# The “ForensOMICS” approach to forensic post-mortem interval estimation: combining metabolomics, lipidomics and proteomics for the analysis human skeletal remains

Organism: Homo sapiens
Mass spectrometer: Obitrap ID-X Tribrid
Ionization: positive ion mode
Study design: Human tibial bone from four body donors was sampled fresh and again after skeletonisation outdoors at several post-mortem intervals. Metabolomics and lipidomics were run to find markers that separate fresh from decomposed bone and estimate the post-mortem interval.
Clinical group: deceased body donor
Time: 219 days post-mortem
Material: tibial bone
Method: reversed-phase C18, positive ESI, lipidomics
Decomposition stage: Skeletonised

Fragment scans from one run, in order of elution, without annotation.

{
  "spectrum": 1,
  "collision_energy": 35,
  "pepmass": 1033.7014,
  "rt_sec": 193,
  "mzs": [108.8712,134.9514,192.9171,301.0720,305.9382,323.7599,632.5036,724.9504,943.1392],
  "intensities": [57,75,72,88,91,95,86,100,100]
}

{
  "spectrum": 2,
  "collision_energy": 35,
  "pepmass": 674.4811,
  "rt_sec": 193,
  "mzs": [83.0855,89.0597,91.9759,97.1015,133.0859,213.1126,227.1281,383.2075,401.2184,416.0798,463.5112,469.3534,483.3687,565.4271,607.9692,639.4471],
  "intensities": [39,100,28,48,40,50,70,58,82,30,30,37,40,39,37,60]
}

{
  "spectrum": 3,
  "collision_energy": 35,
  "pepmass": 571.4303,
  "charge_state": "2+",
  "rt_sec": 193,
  "mzs": [117.0913,128.3589,130.0573,132.8591,133.0861,134.0893,142.3990,151.6214,173.4554,173.4651,176.8313,177.1124,188.6103,199.1256,221.1387,280.8143,285.8020,522.0920,618.9600,652.4100,723.4412,827.9636,828.5236,860.6702],
  "intensities": [14,5,7,5,100,7,6,7,38,37,7,44,7,8,21,7,7,8,8,10,13,8,8,7]
}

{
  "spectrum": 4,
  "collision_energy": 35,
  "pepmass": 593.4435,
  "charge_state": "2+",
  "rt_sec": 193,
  "mzs": [117.0912,124.0811,133.0860,138.3499,141.9894,151.0665,152.7333,173.4532,173.4625,176.2761,177.1125,177.5415,178.1161,219.3231,221.1391,222.1421,230.3968,254.4396,259.0562,341.3435,374.7675,385.3678,408.9724,417.1025,702.0167,804.2486,827.7551,861.6713],
  "intensities": [7,5,39,5,5,4,4,15,100,6,18,6,7,6,11,7,5,5,5,9,6,6,6,6,6,6,6,6]
}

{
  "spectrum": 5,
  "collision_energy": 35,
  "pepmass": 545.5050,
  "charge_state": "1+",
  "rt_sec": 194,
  "mzs": [349.2869,527.4954,545.5056],
  "intensities": [1,9,100]
}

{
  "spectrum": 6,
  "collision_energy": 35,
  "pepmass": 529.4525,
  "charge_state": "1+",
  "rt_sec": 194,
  "mzs": [89.2871,95.6446,110.3033,121.3434,173.4576,173.4715,185.4334,198.1286,485.4858,513.4812],
  "intensities": [8,7,8,9,78,15,8,8,9,100]
}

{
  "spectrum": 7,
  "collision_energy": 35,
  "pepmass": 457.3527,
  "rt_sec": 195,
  "mzs": [105.0700,161.8772,168.9001,177.8936,228.0257,246.2427,345.1626,360.7649,401.2258,457.3524],
  "intensities": [18,16,15,17,15,15,21,14,46,100]
}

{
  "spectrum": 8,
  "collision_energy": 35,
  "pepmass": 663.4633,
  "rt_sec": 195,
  "mzs": [84.9176,86.0965,97.0805,185.1651,186.9705,213.1606,217.1552,303.6942,327.0788,336.3678,340.1847,383.1435,419.3643,439.2045,447.3596,464.3870,465.3711,495.2680,503.4063,551.3295,564.4385,607.3910,663.4658],
  "intensities": [4,56,4,6,4,7,32,5,6,4,4,7,21,12,33,7,6,27,4,9,11,13,100]
}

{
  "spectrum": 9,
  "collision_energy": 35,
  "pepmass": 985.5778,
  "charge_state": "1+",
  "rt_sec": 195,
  "mzs": [156.8500,201.1200,210.0531,333.6839,351.1321,401.9822,428.6994,491.3253,533.1935,590.2621,608.3828,623.3141,654.3900,693.0744,755.4540,783.4442,801.4573,868.5352,906.7359,914.5411,985.5789],
  "intensities": [1,1,1,1,1,1,1,3,1,1,4,1,5,1,5,1,12,6,1,16,100]
}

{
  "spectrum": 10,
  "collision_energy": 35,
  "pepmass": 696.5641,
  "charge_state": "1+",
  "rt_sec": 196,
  "mzs": [86.0965,110.0964,140.1439,155.1183,185.1652,186.1487,199.1811,213.1604,227.1761,231.1709,256.2644,264.2693,308.2592,344.2561,365.3545,375.3395,393.3498,413.2780,421.3446,438.3703,439.3553,506.4316,520.4122,534.4277,538.4233,552.4387,623.5130,651.5074],
  "intensities": [100,4,2,3,8,4,6,8,7,81,3,3,6,11,3,4,47,6,44,7,9,3,5,5,27,19,17,32]
}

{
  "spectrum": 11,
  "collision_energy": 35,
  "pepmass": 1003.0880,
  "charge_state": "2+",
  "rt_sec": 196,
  "mzs": [161.3001,165.3860,173.4551,173.4647,173.9658,179.0690,179.5085,181.6749,186.0765,186.1148,204.0872,204.8404,205.9039,247.1801,258.3552,457.1941,562.3422,567.6764,596.3102,651.9484,816.5753,1260.7345,1802.0753,1803.0814,1804.0784],
  "intensities": [10,9,36,45,10,11,11,10,26,10,33,11,12,11,10,12,11,10,37,12,14,14,43,100,21]
}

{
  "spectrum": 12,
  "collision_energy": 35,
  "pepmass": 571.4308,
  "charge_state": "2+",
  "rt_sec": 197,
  "mzs": [117.0911,133.0861,173.4544,173.4637,177.1125,178.1154,199.1257,221.1389,221.6417,243.1519,265.1652,309.1920,341.3420,371.2289,372.2331,428.2625,485.8046,554.4355,562.9170,591.3575,608.3884,635.3884,656.4562,679.4134,696.4417,740.4661,785.5070,860.6642],
  "intensities": [10,100,15,47,69,9,33,36,15,13,10,15,15,10,14,10,9,28,10,10,9,11,9,13,12,10,10,13]
}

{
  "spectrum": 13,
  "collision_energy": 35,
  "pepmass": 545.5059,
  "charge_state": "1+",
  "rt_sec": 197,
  "mzs": [73.9883,105.0701,125.0786,176.8186,220.2172,271.7147,293.2311,491.1902,516.2715,528.4391,528.4573,528.4981],
  "intensities": [13,15,10,10,11,10,10,12,10,11,11,100]
}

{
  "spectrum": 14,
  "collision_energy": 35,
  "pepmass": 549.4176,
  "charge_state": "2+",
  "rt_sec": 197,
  "mzs": [133.0861,134.0896,147.3495,147.3582,147.3686,173.4547,173.4637,177.1125,194.4275,199.1255,221.1386,270.1824,309.1916,341.3421,385.3698,406.7510,503.3108,540.9044,541.4026,591.3557,592.3640,635.3858,696.4381,723.4384,767.4674,860.6700,861.6772,948.7184],
  "intensities": [100,8,10,19,10,17,34,57,8,14,31,8,10,9,12,9,9,16,10,10,10,10,10,10,7,8,8,11]
}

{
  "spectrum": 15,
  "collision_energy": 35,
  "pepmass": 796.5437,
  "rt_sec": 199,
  "mzs": [101.0435,134.1347,153.9616,181.9666,194.9750,197.1752,200.1043,227.2012,229.0718,364.2513,366.8183,378.7675,439.2039,454.1657,733.6051,746.9245,796.5464],
  "intensities": [7,8,10,12,11,11,12,26,11,13,12,13,12,11,13,15,100]
}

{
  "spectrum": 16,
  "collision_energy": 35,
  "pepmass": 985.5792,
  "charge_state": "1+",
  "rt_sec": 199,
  "mzs": [97.9865,110.1425,160.9903,207.1544,209.1542,351.1310,557.7675,608.3833,654.3890,753.0737,755.4482,801.4556,868.5350,914.5402,985.5770],
  "intensities": [1,2,2,3,2,3,3,5,7,4,7,11,10,10,100]
}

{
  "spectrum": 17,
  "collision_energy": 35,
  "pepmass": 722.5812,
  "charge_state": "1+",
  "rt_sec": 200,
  "mzs": [86.0971,118.0870,127.1238,132.1030,155.1190,185.1666,186.1506,199.1822,213.1618,227.1775,231.1726,245.1888,290.2863,306.2820,334.2781,344.2585,413.2812,419.3681,447.3634,451.3589,464.3900,465.3742,546.4333,560.4489,564.4432,578.4590,649.5338,677.5286],
  "intensities": [100,3,3,3,3,10,6,7,5,7,78,5,3,4,5,15,5,37,46,3,6,12,4,6,16,25,14,30]
}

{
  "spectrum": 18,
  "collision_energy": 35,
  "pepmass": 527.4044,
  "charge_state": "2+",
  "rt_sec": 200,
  "mzs": [102.0675,117.0911,133.0860,134.0895,173.4601,175.0971,177.1124,199.1259,221.1388,243.1509,249.3820,265.1659,328.2059,341.3426,353.2165,384.2370,384.7361,392.7497,503.3092,510.4099,547.3341,591.3594,608.3928,635.3868,652.4122,679.4127,696.4367,958.4036],
  "intensities": [10,11,100,7,91,5,40,16,33,7,5,7,8,8,6,24,6,7,7,15,13,7,5,13,12,10,9,5]
}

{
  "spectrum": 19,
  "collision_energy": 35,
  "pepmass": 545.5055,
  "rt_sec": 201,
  "mzs": [105.0700,118.8406,143.8311,157.9806,162.9492,166.0072,505.7722,518.3825,527.4577,527.4967,545.5068],
  "intensities": [2,2,2,2,2,2,2,2,2,9,100]
}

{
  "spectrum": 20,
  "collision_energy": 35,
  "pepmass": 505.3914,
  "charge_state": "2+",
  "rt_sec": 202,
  "mzs": [117.0911,131.0704,133.0861,134.0896,173.4602,177.1125,178.1158,199.1258,209.9678,221.1389,243.6551,362.2248,362.7254,363.2255,397.2453,424.5299,428.3668,488.4840,547.3340,548.3380,591.3593,592.3647,608.3936,635.3900,636.3911,653.4163,680.4156,834.3725],
  "intensities": [10,10,100,13,56,49,7,10,7,25,8,10,34,9,7,7,8,8,17,8,7,12,7,7,10,10,8,7]
}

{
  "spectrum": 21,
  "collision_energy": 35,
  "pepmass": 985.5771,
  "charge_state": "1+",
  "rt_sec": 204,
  "mzs": [102.9141,135.1398,196.9244,208.1059,230.7987,248.0912,450.5069,491.3212,608.3824,646.6472,654.3898,751.8689,755.4516,801.4572,828.2974,868.5342,914.5404,970.7431,985.5787],
  "intensities": [1,2,2,2,3,2,3,3,6,2,6,3,8,13,3,12,15,3,100]
}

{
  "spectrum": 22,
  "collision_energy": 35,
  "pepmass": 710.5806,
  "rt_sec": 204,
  "mzs": [86.0971,89.0603,110.0971,127.1237,132.1030,133.0867,155.1193,199.1824,200.1665,227.1776,245.1664,245.1883,264.2713,280.2661,308.2613,358.2741,393.3525,421.3473,427.2945,438.3738,439.3581,506.4377,524.4478,534.4323,552.4429,637.5330,647.5150,665.5283],
  "intensities": [100,3,2,2,5,3,3,11,6,12,2,80,4,4,8,12,35,41,3,5,16,5,4,9,44,15,2,27]
}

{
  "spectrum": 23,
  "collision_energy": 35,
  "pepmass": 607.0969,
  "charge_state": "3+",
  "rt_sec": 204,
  "mzs": [173.4590,177.1123,178.9411,181.1047,197.0996,199.1254,219.2113,221.7246,254.8780,281.1941,282.9919,291.1786,303.5340,309.1889,327.1995,332.4809,341.3416,374.4418,439.6131,465.2124,517.0338,547.4864,573.4514,575.5146,589.4272,955.1633,1668.9764,1686.8519],
  "intensities": [50,17,4,20,7,6,4,4,5,12,5,14,5,100,54,4,7,5,5,5,6,8,6,11,14,5,5,6]
}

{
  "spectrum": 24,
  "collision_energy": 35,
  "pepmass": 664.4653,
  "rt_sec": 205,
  "mzs": [87.0441,89.0598,113.1347,121.0648,133.0860,147.0806,177.1129,184.0000,233.1911,266.1751,385.3584,403.4099,428.8600,434.3946,447.8723,496.2699,552.3307,608.3959,636.7505,647.4390,664.4688],
  "intensities": [9,16,8,11,23,13,12,10,17,9,10,8,9,9,8,16,12,17,9,23,100]
}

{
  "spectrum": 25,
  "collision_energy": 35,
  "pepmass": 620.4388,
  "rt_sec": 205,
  "mzs": [89.0599,133.0861,139.8600,159.1226,161.2078,181.1646,233.1905,236.9390,260.3057,277.2174,311.0511,531.6054,603.4112,620.4434],
  "intensities": [25,31,9,11,9,10,13,10,9,22,10,14,29,100]
}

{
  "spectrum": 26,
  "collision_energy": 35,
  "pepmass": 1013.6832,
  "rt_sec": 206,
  "mzs": [142.8797,289.3590,370.0253,505.2978,1013.6981],
  "intensities": [25,27,25,30,100]
}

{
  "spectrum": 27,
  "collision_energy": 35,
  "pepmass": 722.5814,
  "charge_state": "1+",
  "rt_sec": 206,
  "mzs": [86.0971,127.1240,132.1031,140.1445,155.1193,185.1666,186.1507,199.1823,213.1619,227.1775,231.1726,290.2874,306.2823,334.2775,344.2585,401.3571,413.2811,419.3681,447.3633,464.3899,465.3741,518.4362,536.4483,546.4322,564.4429,578.4587,649.5334,677.5284],
  "intensities": [100,3,7,3,4,13,5,3,9,3,72,3,6,6,10,4,5,54,46,7,15,4,3,8,35,10,13,30]
}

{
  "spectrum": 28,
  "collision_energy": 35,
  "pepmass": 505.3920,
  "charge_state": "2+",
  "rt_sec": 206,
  "mzs": [102.0678,117.0910,124.0810,131.0702,133.0861,134.0895,159.2744,173.4543,173.4635,177.1124,199.1254,199.6284,221.1388,221.6406,228.0462,240.1602,243.1517,243.6538,306.4695,317.2827,349.8279,362.2223,362.7253,459.2835,488.4137,547.3343,548.3351,635.3862],
  "intensities": [7,13,8,8,100,19,7,22,71,55,19,10,36,14,7,10,8,14,6,7,8,17,33,10,12,11,11,11]
}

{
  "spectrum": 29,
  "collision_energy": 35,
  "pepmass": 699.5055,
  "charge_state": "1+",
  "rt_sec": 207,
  "mzs": [228.1418,257.7151,266.0985,267.1123,374.2693,376.4127,487.3521,582.9049,586.4202,600.4368,673.0163,699.5048],
  "intensities": [3,3,3,3,4,3,11,3,25,6,3,100]
}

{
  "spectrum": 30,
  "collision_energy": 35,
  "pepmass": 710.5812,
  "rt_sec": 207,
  "mzs": [86.0971,110.0971,127.1241,132.1031,154.1606,155.1192,199.1824,200.1666,227.1777,245.1884,264.2713,280.2660,296.2607,308.2615,358.2743,375.3412,393.3524,421.3475,427.2963,438.3748,439.3582,506.4386,524.4484,534.4325,552.4432,637.5329,647.5160,665.5286],
  "intensities": [100,2,2,6,3,2,15,5,13,81,4,3,2,5,9,2,39,39,4,5,14,3,3,7,40,13,2,27]
}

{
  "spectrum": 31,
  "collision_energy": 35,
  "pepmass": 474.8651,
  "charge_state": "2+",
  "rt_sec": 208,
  "mzs": [96.9574,118.9150,129.0548,133.0860,134.6167,136.2121,145.6838,146.9169,173.4542,173.4637,182.7479,186.3905,192.2671,221.3515,341.8618,353.4051,429.4224,469.0765,490.3386,631.5676,653.4735,846.3870,938.6566],
  "intensities": [4,5,7,7,6,7,7,7,38,100,6,6,6,7,7,8,8,8,8,8,8,8,9]
}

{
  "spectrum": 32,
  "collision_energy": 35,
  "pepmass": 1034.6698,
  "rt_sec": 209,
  "mzs": [128.9657,129.8385,131.8353,136.0759,159.0921,166.8905,176.0119,237.1880,327.7092,334.6704,397.3003,404.3488,431.3440,449.3513,491.2319,658.4219,948.8400,961.6169,989.6135],
  "intensities": [51,40,40,54,50,40,51,50,45,53,53,59,66,66,49,59,61,96,100]
}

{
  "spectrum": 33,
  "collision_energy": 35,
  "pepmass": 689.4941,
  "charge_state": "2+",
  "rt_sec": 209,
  "mzs": [133.0863,147.3278,147.3362,147.3469,147.3565,147.3663,147.3752,147.3859,173.4591,199.1809,200.1651,227.1762,245.1865,334.2749,350.4568,358.2725,391.3696,413.0041,419.3644,447.3597,465.3713,532.4497,560.4426,578.4547,610.0448,663.5428,691.4677,691.5333],
  "intensities": [8,8,9,9,22,13,13,9,60,37,10,18,100,11,8,17,11,7,63,81,17,9,11,76,9,25,17,43]
}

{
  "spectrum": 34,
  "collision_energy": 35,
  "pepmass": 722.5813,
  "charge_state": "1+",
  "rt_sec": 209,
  "mzs": [86.0971,127.1240,132.1029,155.1194,185.1665,186.1506,213.1619,231.1517,231.1726,290.2871,306.2816,334.2767,344.2583,352.2888,401.3577,413.2795,419.3680,447.3632,464.3908,465.3742,518.4374,536.4464,546.4314,560.4454,564.4427,578.4587,649.5327,677.5285],
  "intensities": [100,5,4,6,14,4,13,3,95,3,6,5,12,3,3,5,50,51,6,15,7,4,10,3,54,9,18,37]
}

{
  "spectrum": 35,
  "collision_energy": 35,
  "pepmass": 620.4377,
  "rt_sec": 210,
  "mzs": [87.0442,89.0597,133.0862,155.8792,171.9192,225.8693,227.2016,233.1914,277.2163,344.6991,603.4116,620.4438],
  "intensities": [8,24,22,7,6,7,9,7,16,7,12,100]
}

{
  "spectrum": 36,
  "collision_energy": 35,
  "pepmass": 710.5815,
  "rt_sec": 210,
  "mzs": [86.0971,89.0604,110.0970,132.1031,154.1602,155.1187,199.1823,200.1658,227.1776,231.1723,245.1883,246.1911,247.1933,264.2706,308.2606,358.2740,393.3523,421.3472,421.3723,427.2940,438.3726,439.3572,448.3647,534.4325,552.4426,580.4628,637.5320,665.5280],
  "intensities": [100,6,3,6,3,4,9,4,10,5,68,5,3,3,4,9,31,27,5,3,4,8,3,6,32,4,8,21]
}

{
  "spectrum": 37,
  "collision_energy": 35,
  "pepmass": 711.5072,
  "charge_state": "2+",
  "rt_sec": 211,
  "mzs": [131.3158,155.2992,173.4539,173.4630,214.3179,224.0597,225.0205,241.6575,274.7574,290.0841,331.5090,364.3964,373.0822,374.2683,381.6960,441.3455,487.3524,570.4259,600.4360,683.5092,713.5201,804.4347,976.9318,1135.0631,1376.6195],
  "intensities": [1,1,3,13,1,1,1,1,1,1,1,1,1,2,2,3,14,5,23,4,100,1,1,1,2]
}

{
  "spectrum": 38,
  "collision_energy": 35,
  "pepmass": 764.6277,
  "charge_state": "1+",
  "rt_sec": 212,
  "mzs": [86.0965,144.1720,152.0491,154.8541,168.1922,194.9412,196.0947,204.8320,245.1862,494.4563,571.2856,578.4581,693.1722],
  "intensities": [100,52,49,62,58,55,76,59,68,62,63,73,65]
}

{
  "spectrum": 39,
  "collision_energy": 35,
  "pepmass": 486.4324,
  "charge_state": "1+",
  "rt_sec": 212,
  "mzs": [79.9614,87.9218,109.1013,217.8248,279.1084,350.8944,379.3097,423.3634],
  "intensities": [66,84,81,77,79,84,71,100]
}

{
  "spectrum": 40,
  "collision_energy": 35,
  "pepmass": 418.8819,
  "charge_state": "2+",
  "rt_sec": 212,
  "mzs": [90.9767,114.6339,120.8858,126.2356,128.2700,139.8353,140.1123,147.3410,147.3516,147.3609,147.3710,147.3901,147.4094,149.0235,160.5417,173.4566,173.4661,174.4902,200.9592,206.8897,220.9346,221.2628,282.9057,350.8933,397.4232,414.0159,494.0446,515.6288],
  "intensities": [14,11,10,10,10,11,14,19,21,42,17,13,12,100,10,70,27,12,12,13,15,11,26,44,16,14,14,14]
}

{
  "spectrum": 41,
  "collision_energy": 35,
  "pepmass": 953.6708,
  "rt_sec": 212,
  "mzs": [125.9103,135.8513,164.2117,174.2047,292.1339,546.0600,831.9925,905.7748,916.4909,953.6740],
  "intensities": [10,8,10,12,12,13,13,14,16,100]
}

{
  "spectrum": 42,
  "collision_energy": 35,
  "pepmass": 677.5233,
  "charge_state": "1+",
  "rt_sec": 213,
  "mzs": [86.0965,96.8719,153.1228,231.1706,231.8114,365.3958,382.9250,419.3643,447.3599,590.3962],
  "intensities": [100,24,34,76,25,25,28,47,74,28]
}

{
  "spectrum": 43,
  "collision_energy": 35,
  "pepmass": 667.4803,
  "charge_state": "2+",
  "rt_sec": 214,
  "mzs": [121.2619,127.2840,129.7407,133.0860,150.0945,152.6435,162.3033,173.4588,173.9360,190.6871,199.1258,281.5708,345.1497,425.4151,468.5363,473.4953,516.9256,669.4155,767.8428,832.1478,902.6310],
  "intensities": [9,10,9,17,9,11,11,100,10,11,10,11,12,12,11,13,11,16,14,12,12]
}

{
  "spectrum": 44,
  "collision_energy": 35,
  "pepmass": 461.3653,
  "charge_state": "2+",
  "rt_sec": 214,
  "mzs": [117.5316,118.9142,124.0805,131.4981,133.0861,134.3294,143.8958,146.9388,147.3059,147.3323,147.3426,147.3513,147.3610,147.3721,147.3797,163.7448,173.4580,177.1125,186.7183,194.7706,198.4374,271.3535,278.8260,318.1963,391.4053,444.3547,624.0015,824.4712],
  "intensities": [10,11,12,11,53,11,13,12,11,15,23,30,49,20,24,12,100,22,13,15,14,17,18,26,16,22,15,16]
}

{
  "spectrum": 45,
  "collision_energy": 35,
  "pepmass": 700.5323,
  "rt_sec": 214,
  "mzs": [89.0605,133.0871,134.0391,161.0752,177.1136,221.1394,236.1143,319.9846,418.2762,587.7374],
  "intensities": [100,63,28,25,37,28,28,27,28,32]
}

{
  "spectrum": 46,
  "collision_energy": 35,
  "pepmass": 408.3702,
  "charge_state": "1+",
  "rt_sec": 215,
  "mzs": [77.9507,80.9479,85.1011,89.0597,117.9096,195.1229,278.1284],
  "intensities": [52,88,60,69,54,100,52]
}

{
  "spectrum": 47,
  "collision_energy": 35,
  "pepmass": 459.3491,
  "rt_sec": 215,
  "mzs": [69.0700,106.1186,108.9371,109.1056,133.1453,216.7737,280.2495,370.6950,381.0774],
  "intensities": [100,68,82,64,74,71,69,75,75]
}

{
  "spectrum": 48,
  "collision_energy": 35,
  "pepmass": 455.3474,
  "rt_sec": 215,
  "mzs": [89.0598,160.0758,201.8929,229.7879,330.1588,455.3488],
  "intensities": [80,88,48,51,45,100]
}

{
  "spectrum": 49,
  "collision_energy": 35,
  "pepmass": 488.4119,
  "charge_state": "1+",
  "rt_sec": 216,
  "mzs": [69.0700,89.0598,121.0650,133.0862,165.0915,179.0705,191.1071,233.1903,252.0675,277.2169,359.2080,375.3061,411.3296,435.7726,470.4009,471.3329,488.4116],
  "intensities": [25,44,23,29,28,18,18,25,16,25,36,32,23,16,54,48,100]
}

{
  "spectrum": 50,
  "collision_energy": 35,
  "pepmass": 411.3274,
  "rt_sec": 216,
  "mzs": [69.0699,82.0762,83.0856,109.1012,134.0841,216.9092,269.1907,398.0356,399.3593,411.3278],
  "intensities": [34,9,10,10,9,9,9,11,10,100]
}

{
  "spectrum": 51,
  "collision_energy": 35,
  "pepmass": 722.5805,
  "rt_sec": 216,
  "mzs": [86.0971,195.9045,217.1569,227.2462,231.1726,243.9485,419.3668,433.3849,447.3621,461.3786,564.4423,578.4596,649.5321,677.5276,706.8921],
  "intensities": [100,12,37,15,53,12,28,15,36,30,37,20,28,38,15]
}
